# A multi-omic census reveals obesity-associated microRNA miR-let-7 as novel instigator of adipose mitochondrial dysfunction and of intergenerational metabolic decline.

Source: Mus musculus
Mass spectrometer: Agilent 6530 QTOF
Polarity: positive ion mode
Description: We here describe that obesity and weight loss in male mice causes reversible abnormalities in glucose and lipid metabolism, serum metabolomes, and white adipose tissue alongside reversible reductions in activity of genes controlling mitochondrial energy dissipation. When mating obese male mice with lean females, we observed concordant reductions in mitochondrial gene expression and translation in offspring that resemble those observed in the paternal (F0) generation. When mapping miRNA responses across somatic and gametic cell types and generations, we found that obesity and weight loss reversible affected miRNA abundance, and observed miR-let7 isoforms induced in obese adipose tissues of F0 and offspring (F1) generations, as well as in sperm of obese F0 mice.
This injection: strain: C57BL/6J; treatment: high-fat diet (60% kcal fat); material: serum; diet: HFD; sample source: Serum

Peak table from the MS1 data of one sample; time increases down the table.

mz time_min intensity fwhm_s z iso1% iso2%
205.059 1.10 1.0e3 6 - - -
427.100 1.10 9.0e2 3 - - -
511.983 1.10 8.6e2 3 - - -
164.027 1.10 7.0e2 6 - - -
229.118 1.10 3.8e3 4 - - -
90.978 1.10 2.2e3 4 - - -
271.041 1.10 1.7e3 6 - - -
263.078 1.10 1.1e3 3 - - -
224.874 1.10 8.8e2 3 - - -
197.092 1.10 7.1e2 3 - - -
165.013 1.11 2.6e3 5 - - -
212.103 1.11 4.1e3 4 - - -
222.970 1.11 8.0e2 3 - - -
484.275 1.11 7.3e2 5 - - -
282.049 1.12 3.3e3 3 1 21 -
349.171 1.12 2.2e3 3 - - -
357.154 1.12 2.2e3 2 - - -
197.054 1.12 1.6e3 4 - - -
324.034 1.12 1.0e3 2 - - -
361.169 1.12 7.2e2 3 - - -
247.166 1.13 1.7e3 3 - - -
509.158 1.13 1.3e3 2 - - -
375.156 1.13 9.3e2 3 - - -
187.106 1.13 8.5e2 2 - - -
246.177 1.13 8.4e2 2 - - -
357.150 1.13 2.1e3 3 - - -
65.020 1.13 8.7e2 11 - - -
184.094 1.13 7.0e2 3 - - -
192.035 1.14 2.1e3 3 - - -
231.169 1.14 1.7e3 2 - - -
174.089 1.14 1.4e3 2 - - -
132.167 1.14 1.2e3 2 - - -
381.036 1.14 1.9e3 4 - - -
215.017 1.14 1.5e3 6 - - -
103.039 1.14 1.4e3 6 - - -
342.907 1.14 1.0e3 3 - - -
260.934 1.14 8.6e2 3 - - -
174.144 1.14 7.5e2 3 - - -
236.994 1.15 2.1e3 4 - - -
408.028 1.15 1.8e3 4 1 26 -
194.966 1.15 1.6e3 3 - - -
320.944 1.15 1.5e3 2 - - -
157.012 1.15 1.5e3 2 - - -
196.097 1.15 1.4e3 3 - - -
216.948 1.15 1.3e3 2 - - -
190.948 1.15 1.3e3 3 - - -
261.106 1.15 8.5e2 2 - - -
258.938 1.15 3.0e3 3 - - -
192.032 1.15 2.4e3 4 - - -
169.986 1.15 2.1e3 8 - - -
334.991 1.15 1.8e3 3 - - -
98.984 1.15 1.2e3 11 - - -
242.985 1.15 1.1e3 4 - - -
274.910 1.15 1.0e3 4 - - -
380.095 1.15 6.9e2 2 - - -
356.976 1.16 1.7e3 2 - - -
172.960 1.16 1.3e3 6 - - -
358.114 1.16 1.2e3 2 - - -
316.896 1.16 1.1e3 2 - - -
377.002 1.16 1.0e3 2 - - -
336.922 1.16 1.0e3 4 - - -
150.996 1.16 9.3e2 2 - - -
248.905 1.16 7.5e2 3 - - -
151.041 1.16 7.3e2 5 - - -
386.045 1.16 3.8e3 5 - - -
298.948 1.16 1.3e3 4 - - -
161.241 1.16 1.3e3 2 - - -
186.084 1.17 1.8e3 5 - - -
177.039 1.17 1.8e3 3 - - -
141.015 1.17 7.4e2 3 - - -
221.006 1.17 3.4e3 4 - - -
263.072 1.17 1.3e3 7 - - -
106.050 1.17 1.1e3 13 - - -
189.124 1.18 3.4e3 3 - - -
217.136 1.18 2.6e3 3 - - -
211.105 1.18 2.1e3 2 - - -
241.078 1.18 1.8e3 3 - - -
384.117 1.19 8.4e2 2 - - -
301.113 1.19 1.4e3 2 - - -
323.007 1.19 1.4e3 10 - - -
170.087 1.19 1.2e3 2 - - -
277.970 1.19 8.1e2 3 - - -
220.011 1.20 2.4e3 2 - - -
55.055 1.20 2.4e3 3 - - -
222.011 1.20 8.5e2 2 - - -
314.084 1.20 6.9e2 3 - - -
163.059 1.20 6.9e2 7 - - -
243.101 1.20 6.7e2 3 - - -
146.095 1.21 3.8e3 2 - - -
263.170 1.21 1.6e3 2 - - -
402.948 1.21 8.7e2 4 - - -
251.160 1.21 1.6e3 3 - - -
172.076 1.21 1.2e3 3 - - -
427.090 1.21 7.5e2 5 - - -
332.933 1.22 1.0e3 2 - - -
250.145 1.22 7.9e2 3 - - -
206.967 1.22 1.6e3 4 - - -
154.059 1.22 1.4e3 6 - - -
245.078 1.22 1.4e3 6 - - -
310.949 1.22 1.1e3 5 - - -
242.987 1.22 7.0e2 5 - - -
212.975 1.23 2.4e3 5 - - -
136.052 1.23 1.4e3 5 - - -
336.128 1.23 1.3e3 3 - - -
248.954 1.23 9.9e2 3 - - -
289.040 1.23 9.1e2 4 - - -
450.998 1.23 7.8e2 4 - - -
427.096 1.23 7.4e2 2 - - -
126.020 1.24 1.3e3 6 - - -
98.986 1.24 1.2e3 4 - - -
248.066 1.24 1.1e3 2 - - -
206.102 1.24 7.8e2 3 - - -
172.041 1.24 1.9e3 3 - - -
171.016 1.24 1.6e3 4 - - -
226.082 1.24 1.4e3 2 - - -
214.024 1.24 1.2e3 3 - - -
318.094 1.24 1.1e3 4 - - -
216.018 1.24 7.6e2 2 - - -
104.071 1.24 7.2e2 7 - - -
100.076 1.25 3.0e3 9 - - -
177.027 1.25 2.9e3 4 - - -
289.137 1.25 2.1e3 4 - - -
441.110 1.25 1.2e3 3 - - -
224.126 1.25 1.1e3 5 - - -
221.056 1.25 1.0e3 2 - - -
286.909 1.25 7.0e2 4 - - -
90.056 1.25 3.1e3 4 - - -
324.100 1.25 2.5e3 4 1 25 -
367.157 1.26 1.5e3 3 - - -
924.012 1.26 1.4e3 17 - - -
266.057 1.26 1.4e3 2 - - -
310.955 1.26 9.0e2 2 - - -
359.165 1.26 8.7e2 3 - - -
269.079 1.26 8.0e2 3 - - -
382.057 1.26 7.6e2 3 - - -
194.118 1.26 7.6e2 4 - - -
345.176 1.26 2.6e3 3 1 20 -
385.093 1.26 9.4e2 6 - - -
357.208 1.26 7.5e2 6 - - -
341.157 1.27 3.3e3 3 - - -
178.120 1.27 1.3e3 5 - - -
81.520 1.27 8.6e2 3 - - -
86.097 1.27 2.2e3 2 - - -
107.090 1.27 1.2e3 7 - - -
198.096 1.27 1.0e3 6 - - -
102.013 1.27 9.8e2 6 - - -
333.177 1.27 8.6e2 3 - - -
126.047 1.27 8.1e2 3 - - -
61.007 1.27 7.3e2 4 - - -
189.087 1.28 3.0e3 4 - - -
130.007 1.28 1.0e3 5 - - -
121.140 1.28 3.3e3 20 - - -
227.044 1.28 9.4e2 3 - - -
83.022 1.28 7.0e2 7 - - -
169.065 1.29 4.2e3 2 - - -
158.963 1.29 1.8e3 7 - - -
225.036 1.29 1.5e3 3 - - -
224.128 1.29 1.1e3 3 - - -
170.088 1.29 1.1e3 4 - - -
167.015 1.29 9.3e2 3 - - -
106.171 1.29 7.9e2 2 - - -
233.047 1.29 7.4e2 3 - - -
194.114 1.29 7.1e2 2 - - -
342.080 1.29 6.7e2 2 - - -
76.040 1.30 3.7e3 3 - - -
210.089 1.30 1.4e3 2 - - -
176.110 1.30 1.1e3 2 - - -
89.507 1.30 8.4e2 3 - - -
271.039 1.30 7.9e2 4 - - -
162.017 1.30 3.0e3 2 - - -
140.031 1.30 1.9e3 1 - - -
265.023 1.30 1.2e3 6 - - -
320.969 1.30 7.5e2 7 - - -
165.014 1.31 3.9e3 1 - - -
158.003 1.31 2.9e3 6 - - -
270.959 1.31 3.6e3 1 - - -
332.954 1.31 7.9e2 2 - - -
130.528 1.31 6.8e2 2 - - -
407.238 1.32 4.1e3 1 - - -
294.017 1.32 3.0e3 2 - - -
316.003 1.32 2.1e3 2 - - -
418.985 1.32 1.4e3 3 - - -
343.159 1.32 8.3e2 2 - - -
85.029 1.32 4.1e3 3 - - -
359.045 1.32 4.1e3 1 - - -
259.005 1.32 1.5e3 2 - - -
167.032 1.32 1.5e3 1 - - -
541.085 1.32 1.4e3 2 - - -
141.042 1.32 1.4e3 2 - - -
245.065 1.32 1.3e3 2 - - -
299.958 1.32 1.3e3 3 - - -
459.067 1.32 1.1e3 2 - - -
390.984 1.33 3.6e3 2 1 33 -
549.054 1.33 3.4e3 2 - - -
337.064 1.33 3.2e3 2 - - -
144.101 1.33 2.7e3 3 - - -
220.118 1.33 1.8e3 2 - - -
268.960 1.33 1.5e3 1 - - -
152.010 1.33 1.2e3 3 - - -
572.036 1.33 7.3e2 3 - - -
